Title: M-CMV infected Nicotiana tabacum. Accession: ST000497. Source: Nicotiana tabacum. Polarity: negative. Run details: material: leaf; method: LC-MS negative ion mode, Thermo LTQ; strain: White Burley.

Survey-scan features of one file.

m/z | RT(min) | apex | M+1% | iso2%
627.6 | 5.87 | 2.6e3 | - | -
679.1 | 5.87 | 2.5e3 | - | -
784.6 | 5.87 | 2.5e3 | 79 | -
935.3 | 5.87 | 2.1e3 | - | -
866.8 | 5.87 | 1.9e3 | - | -
538.5 | 5.87 | 1.7e3 | - | -
521.6 | 5.87 | 1.6e3 | - | -
130.1 | 5.87 | 1.4e3 | - | -
952.1 | 5.87 | 1.3e3 | - | -
294.4 | 5.87 | 1.3e3 | - | -
460.6 | 5.88 | 4.7e3 | - | -
360.5 | 5.88 | 3.7e3 | - | -
856.5 | 5.88 | 3.3e3 | - | -
679.8 | 5.88 | 3.2e3 | 55 | -
637.4 | 5.88 | 3.0e3 | - | -
943.7 | 5.88 | 3.0e3 | - | -
499.5 | 5.88 | 2.3e3 | - | -
643.0 | 5.88 | 2.2e3 | - | -
605.7 | 5.88 | 1.9e3 | - | -
663.8 | 5.88 | 1.8e3 | - | -
579.5 | 5.88 | 1.4e3 | - | -
946.7 | 5.88 | 1.3e3 | - | -
100.0 | 5.88 | 1.1e3 | - | -
755.2 | 5.88 | 5.0e3 | - | -
407.5 | 5.88 | 2.5e3 | - | -
980.9 | 5.88 | 1.6e3 | - | -
223.2 | 5.88 | 1.5e3 | - | -
931.6 | 5.88 | 1.2e3 | - | -
979.0 | 5.88 | 8.0e2 | - | -
754.5 | 5.89 | 2.8e3 | - | -
250.4 | 5.89 | 1.9e3 | - | -
411.8 | 5.89 | 1.8e3 | - | -
783.6 | 5.89 | 1.5e3 | - | -
118.1 | 5.89 | 1.1e3 | - | -
695.0 | 5.90 | 4.6e3 | - | -
765.6 | 5.90 | 4.4e3 | 70 | -
727.7 | 5.90 | 4.3e3 | - | -
582.4 | 5.90 | 2.9e3 | 52 | -
955.8 | 5.90 | 2.4e3 | - | -
249.3 | 5.90 | 1.6e3 | - | -
148.1 | 5.90 | 1.5e3 | - | -
198.2 | 5.90 | 1.5e3 | - | -
591.7 | 5.90 | 1.4e3 | - | -
175.1 | 5.90 | 1.4e3 | - | -
933.3 | 5.90 | 1.3e3 | - | -
233.3 | 5.90 | 1.3e3 | - | -
810.9 | 5.90 | 1.3e3 | - | -
197.3 | 5.90 | 1.1e3 | - | -
211.2 | 5.90 | 1.0e3 | - | -
291.4 | 5.90 | 9.3e2 | - | -
845.2 | 5.91 | 4.6e3 | - | -
632.8 | 5.91 | 3.6e3 | - | -
767.6 | 5.91 | 3.4e3 | - | -
409.5 | 5.91 | 3.3e3 | - | -
387.5 | 5.91 | 1.6e3 | - | -
902.6 | 5.91 | 1.4e3 | - | -
967.9 | 5.91 | 1.4e3 | - | -
257.2 | 5.91 | 1.2e3 | - | -
453.6 | 5.91 | 1.1e3 | - | -
114.1 | 5.91 | 9.1e2 | - | -
655.6 | 5.91 | 5.4e3 | - | -
604.8 | 5.91 | 3.4e3 | - | -
429.5 | 5.91 | 2.1e3 | - | -
335.6 | 5.91 | 2.0e3 | - | -
609.7 | 5.91 | 1.5e3 | - | -
536.8 | 5.91 | 1.5e3 | - | -
507.5 | 5.91 | 1.4e3 | - | -
773.0 | 5.92 | 3.3e3 | - | -
278.4 | 5.92 | 3.3e3 | - | -
557.2 | 5.92 | 3.2e3 | - | -
829.0 | 5.92 | 3.2e3 | - | -
805.6 | 5.92 | 2.2e3 | - | -
628.9 | 5.92 | 1.7e3 | - | -
651.5 | 5.92 | 1.6e3 | - | -
578.8 | 5.92 | 9.2e2 | - | -
543.0 | 5.93 | 4.6e3 | - | -
494.5 | 5.93 | 2.7e3 | - | -
388.9 | 5.93 | 2.3e3 | - | -
957.4 | 5.93 | 2.0e3 | - | -
563.7 | 5.93 | 2.0e3 | - | -
693.2 | 5.93 | 1.7e3 | - | -
814.0 | 5.93 | 1.5e3 | - | -
705.7 | 5.93 | 1.4e3 | - | -
802.7 | 5.93 | 1.4e3 | - | -
771.8 | 5.93 | 1.2e3 | - | -
643.5 | 5.93 | 9.7e2 | - | -
437.5 | 5.94 | 3.9e3 | - | -
330.1 | 5.94 | 2.9e3 | - | -
495.5 | 5.94 | 2.7e3 | - | -
411.5 | 5.94 | 1.9e3 | - | -
891.7 | 5.94 | 1.5e3 | - | -
827.6 | 5.94 | 1.4e3 | - | -
139.1 | 5.94 | 1.2e3 | - | -
286.5 | 5.94 | 3.6e3 | 30 | -
699.0 | 5.94 | 2.2e3 | - | -
810.6 | 5.94 | 1.8e3 | - | -
439.5 | 5.94 | 1.6e3 | - | -
474.7 | 5.94 | 1.5e3 | - | -
880.6 | 5.94 | 1.4e3 | - | -
920.5 | 5.94 | 1.4e3 | - | -
